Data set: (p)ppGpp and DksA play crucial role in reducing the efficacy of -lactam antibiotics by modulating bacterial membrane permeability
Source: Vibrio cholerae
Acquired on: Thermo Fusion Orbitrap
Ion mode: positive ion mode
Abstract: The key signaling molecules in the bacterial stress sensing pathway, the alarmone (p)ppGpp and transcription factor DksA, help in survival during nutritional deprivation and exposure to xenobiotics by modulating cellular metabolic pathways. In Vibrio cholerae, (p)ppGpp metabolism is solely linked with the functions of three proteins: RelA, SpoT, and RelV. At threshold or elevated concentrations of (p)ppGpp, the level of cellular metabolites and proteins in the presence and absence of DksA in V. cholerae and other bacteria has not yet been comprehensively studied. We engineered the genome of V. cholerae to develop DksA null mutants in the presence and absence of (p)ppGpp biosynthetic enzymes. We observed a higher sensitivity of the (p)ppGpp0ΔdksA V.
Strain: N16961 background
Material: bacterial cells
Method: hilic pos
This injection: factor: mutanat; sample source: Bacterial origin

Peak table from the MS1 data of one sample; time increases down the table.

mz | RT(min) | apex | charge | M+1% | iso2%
882.4994 | 2.88 | 1.3e4 | - | - | -
244.2635 | 2.88 | 1.3e4 | - | - | -
126.0663 | 2.88 | 1.2e4 | - | - | -
111.0554 | 2.88 | 8.9e3 | - | - | -
502.2436 | 2.88 | 8.2e3 | - | - | -
834.6492 | 2.88 | 7.5e3 | - | - | -
931.3107 | 2.88 | 6.3e3 | - | - | -
876.5076 | 2.88 | 6.3e3 | - | - | -
423.6658 | 2.88 | 5.9e3 | - | - | -
692.3770 | 2.88 | 5.7e3 | - | - | -
871.4805 | 2.88 | 5.5e3 | - | - | -
204.0282 | 2.88 | 5.3e3 | - | - | -
159.1128 | 2.88 | 5.0e3 | - | - | -
132.1020 | 2.88 | 5.0e3 | - | - | -
450.6107 | 2.88 | 4.9e3 | - | - | -
302.7456 | 2.88 | 4.6e3 | - | - | -
943.2899 | 2.88 | 4.4e3 | - | - | -
636.4156 | 2.88 | 4.3e3 | - | - | -
338.6881 | 2.91 | 3.8e4 | - | - | -
363.7098 | 2.91 | 1.7e4 | - | - | -
857.5757 | 2.91 | 1.3e4 | - | - | -
841.6016 | 2.91 | 1.3e4 | - | - | -
542.5146 | 2.91 | 1.2e4 | - | - | -
452.6079 | 2.91 | 1.1e4 | - | - | -
889.4520 | 2.91 | 1.0e4 | - | - | -
266.7532 | 2.91 | 8.4e3 | - | - | -
883.4604 | 2.91 | 8.2e3 | - | - | -
904.3894 | 2.91 | 7.4e3 | - | - | -
164.0567 | 2.91 | 7.1e3 | - | - | -
929.3137 | 2.91 | 6.8e3 | - | - | -
759.2224 | 2.91 | 6.6e3 | 1 | 63 | -
616.4472 | 2.91 | 6.2e3 | - | - | -
170.0964 | 2.91 | 6.1e3 | - | - | -
302.2074 | 2.91 | 5.8e3 | - | - | -
950.2430 | 2.91 | 5.7e3 | - | - | -
287.2217 | 2.91 | 5.5e3 | - | - | -
602.4706 | 2.91 | 5.4e3 | - | - | -
172.1526 | 2.91 | 5.2e3 | - | - | -
548.5065 | 2.91 | 4.9e3 | - | - | -
860.5344 | 2.91 | 4.7e3 | - | - | -
947.2845 | 2.91 | 4.4e3 | - | - | -
907.4232 | 2.91 | 4.2e3 | - | - | -
293.1959 | 2.91 | 4.1e3 | - | - | -
945.2869 | 2.91 | 4.1e3 | - | - | -
684.2030 | 2.94 | 1.0e4 | 1 | 65 | -
892.4107 | 2.94 | 6.7e3 | - | - | -
899.4342 | 2.94 | 6.3e3 | - | - | -
839.6042 | 2.94 | 5.9e3 | - | - | -
846.5568 | 2.94 | 4.8e3 | - | - | -
569.5335 | 2.94 | 4.6e3 | - | - | -
819.3626 | 2.94 | 4.5e3 | - | - | -
873.4777 | 2.94 | 4.1e3 | - | - | -
425.9522 | 2.97 | 4.7e4 | - | - | -
336.0457 | 2.97 | 4.3e4 | - | - | -
501.8822 | 2.97 | 2.7e4 | - | - | -
499.8847 | 2.97 | 2.7e4 | - | - | -
138.0550 | 2.97 | 2.3e4 | - | - | -
483.9110 | 2.97 | 1.8e4 | - | - | -
485.9081 | 2.97 | 1.6e4 | - | - | -
318.2024 | 2.97 | 1.5e4 | - | - | -
385.3425 | 2.97 | 1.4e4 | - | - | -
214.2529 | 2.97 | 1.2e4 | - | - | -
649.7474 | 2.97 | 1.1e4 | - | - | -
901.4317 | 2.97 | 1.0e4 | - | - | -
144.0656 | 2.97 | 6.9e3 | - | - | -
409.2715 | 2.97 | 5.0e3 | - | - | -
306.3004 | 2.97 | 4.7e3 | - | - | -
306.2639 | 2.97 | 4.7e3 | - | - | -
888.4160 | 2.97 | 4.4e3 | - | - | -
162.0583 | 3.00 | 1.6e4 | - | - | -
328.2231 | 3.00 | 9.9e3 | - | - | -
298.1147 | 3.00 | 6.3e3 | - | - | -
187.1264 | 3.00 | 6.3e3 | - | - | -
127.0727 | 3.03 | 1.7e4 | - | - | -
415.1016 | 3.03 | 1.4e4 | - | - | -
171.0279 | 3.03 | 9.5e3 | - | - | -
538.1625 | 3.03 | 4.3e3 | - | - | -
214.1373 | 3.06 | 2.8e4 | - | - | -
378.1490 | 3.06 | 1.3e4 | - | - | -
397.1844 | 3.06 | 1.2e4 | - | - | -
318.1912 | 3.06 | 9.2e3 | - | - | -
392.2182 | 3.06 | 7.5e3 | - | - | -
342.2639 | 3.09 | 3.8e4 | 1 | 22 | -
134.0325 | 3.09 | 3.5e4 | - | - | -
344.2122 | 3.09 | 1.4e4 | - | - | -
402.3579 | 3.09 | 1.4e4 | - | - | -
389.2396 | 3.09 | 9.4e3 | - | - | -
236.9153 | 3.09 | 6.0e3 | - | - | -
215.8447 | 3.09 | 5.6e3 | - | - | -
171.9884 | 3.09 | 5.6e3 | - | - | -
578.3173 | 3.09 | 4.3e3 | - | - | -
233.1496 | 3.12 | 5.7e4 | - | - | -
231.1703 | 3.12 | 4.3e4 | - | - | -
304.1868 | 3.12 | 1.8e4 | - | - | -
430.2653 | 3.12 | 8.3e3 | - | - | -
402.2334 | 3.15 | 1.4e4 | - | - | -
236.1571 | 3.15 | 4.8e3 | - | - | -
377.1456 | 3.17 | 5.5e4 | - | - | -
150.1125 | 3.17 | 3.1e4 | - | - | -
254.9668 | 3.17 | 2.8e4 | - | - | -
224.0908 | 3.17 | 2.4e4 | - | - | -
261.0498 | 3.17 | 2.4e4 | - | - | -
263.1390 | 3.17 | 2.3e4 | - | - | -
290.1711 | 3.17 | 2.2e4 | - | - | -
113.0477 | 3.17 | 2.0e4 | - | - | -
345.2135 | 3.17 | 1.9e4 | - | - | -
187.9623 | 3.17 | 1.4e4 | - | - | -
429.2709 | 3.17 | 1.2e4 | - | - | -
274.1761 | 3.17 | 1.1e4 | - | - | -
312.9255 | 3.17 | 6.1e3 | - | - | -
94.9297 | 3.17 | 4.7e3 | - | - | -
226.1802 | 3.17 | 4.4e3 | - | - | -
484.3845 | 3.17 | 4.3e3 | - | - | -
402.2124 | 3.20 | 5.2e4 | - | - | -
219.1340 | 3.20 | 4.9e4 | - | - | -
186.2216 | 3.20 | 4.8e4 | - | - | -
95.0241 | 3.20 | 1.4e4 | - | - | -
170.1036 | 3.20 | 1.2e4 | - | - | -
477.3092 | 3.20 | 1.2e4 | - | - | -
328.8994 | 3.20 | 9.5e3 | - | - | -
238.9928 | 3.20 | 9.2e3 | - | - | -
330.8968 | 3.20 | 7.6e3 | - | - | -
189.1234 | 3.20 | 7.3e3 | - | - | -
402.8319 | 3.20 | 6.1e3 | - | - | -
404.8294 | 3.20 | 5.9e3 | - | - | -
329.1726 | 3.20 | 5.3e3 | - | - | -
220.9016 | 3.20 | 5.3e3 | - | - | -
388.8554 | 3.20 | 4.8e3 | - | - | -
259.1037 | 3.20 | 4.6e3 | - | - | -
72.0809 | 3.20 | 4.4e3 | - | - | -
341.2950 | 3.23 | 2.9e4 | - | - | -
192.1746 | 3.23 | 2.4e4 | - | - | -
203.1389 | 3.23 | 1.8e4 | - | - | -
245.0757 | 3.23 | 1.2e4 | - | - | -
255.2431 | 3.23 | 7.8e3 | - | - | -
280.1625 | 3.23 | 5.4e3 | - | - | -
274.2741 | 3.23 | 4.3e3 | - | - | -
264.2534 | 3.23 | 4.3e3 | - | - | -
274.2458 | 3.23 | 4.3e3 | - | - | -
121.0397 | 3.26 | 2.1e4 | - | - | -
140.0473 | 3.26 | 6.6e3 | - | - | -
389.0951 | 3.26 | 5.9e3 | - | - | -
309.2465 | 3.26 | 4.5e3 | - | - | -
226.1590 | 3.26 | 4.4e3 | - | - | -
587.5048 | 3.26 | 4.2e3 | - | - | -
74.0602 | 3.29 | 1.4e4 | - | - | -
771.8609 | 3.29 | 9.9e3 | - | - | -
505.1836 | 3.29 | 9.3e3 | - | - | -
758.9201 | 3.29 | 9.1e3 | - | - | -
759.8810 | 3.29 | 6.6e3 | - | - | -
797.7454 | 3.29 | 5.9e3 | - | - | -
950.2419 | 3.29 | 5.5e3 | - | - | -
571.5307 | 3.29 | 5.4e3 | - | - | -
364.3422 | 3.29 | 4.5e3 | - | - | -
947.2839 | 3.29 | 4.2e3 | - | - | -
200.1646 | 3.32 | 1.2e4 | - | - | -
448.2542 | 3.32 | 8.0e3 | - | - | -
929.3136 | 3.32 | 7.1e3 | - | - | -
892.4097 | 3.32 | 5.4e3 | - | - | -
910.3806 | 3.32 | 5.1e3 | - | - | -
447.2420 | 3.32 | 5.1e3 | - | - | -
616.4471 | 3.32 | 5.1e3 | - | - | -
293.1747 | 3.32 | 5.0e3 | - | - | -
948.2456 | 3.32 | 4.8e3 | - | - | -
221.1383 | 3.32 | 4.6e3 | - | - | -
911.3413 | 3.32 | 4.6e3 | - | - | -
260.1856 | 3.35 | 9.6e3 | - | - | -
827.6247 | 3.35 | 6.6e3 | - | - | -
890.4125 | 3.35 | 5.9e3 | - | - | -
362.9740 | 3.35 | 5.0e3 | - | - | -
550.6285 | 3.35 | 4.9e3 | - | - | -
355.8242 | 3.35 | 4.9e3 | - | - | -
291.7748 | 3.35 | 4.8e3 | - | - | -
306.2638 | 3.35 | 4.5e3 | - | - | -
409.2715 | 3.35 | 4.4e3 | - | - | -
220.1179 | 3.38 | 2.8e4 | - | - | -
380.1312 | 3.38 | 1.3e4 | - | - | -
279.8942 | 3.38 | 6.7e3 | - | - | -
353.8266 | 3.38 | 5.9e3 | - | - | -
855.5786 | 3.38 | 5.6e3 | - | - | -
931.3106 | 3.38 | 5.1e3 | - | - | -
302.7456 | 3.38 | 4.7e3 | - | - | -
262.1801 | 3.38 | 4.3e3 | - | - | -
205.9616 | 3.41 | 6.6e3 | - | - | -
682.4869 | 3.41 | 4.5e3 | - | - | -
202.2173 | 3.44 | 1.3e4 | - | - | -
271.0926 | 3.44 | 6.1e3 | - | - | -
123.1169 | 3.44 | 4.6e3 | - | - | -
102.0914 | 3.47 | 3.6e4 | - | - | -
158.1539 | 3.47 | 2.9e4 | - | - | -
296.2099 | 3.47 | 1.1e4 | - | - | -
660.7327 | 3.47 | 6.9e3 | - | - | -
814.5895 | 3.47 | 6.7e3 | - | - | -
419.9357 | 3.47 | 5.7e3 | - | - | -
107.0704 | 3.47 | 4.3e3 | - | - | -
203.1773 | 3.50 | 4.2e4 | 1 | 12 | -
202.1439 | 3.50 | 2.0e4 | - | - | -
202.2154 | 3.50 | 1.9e4 | - | - | -
201.4183 | 3.50 | 1.5e4 | - | - | -
202.1537 | 3.50 | 1.4e4 | - | - | -
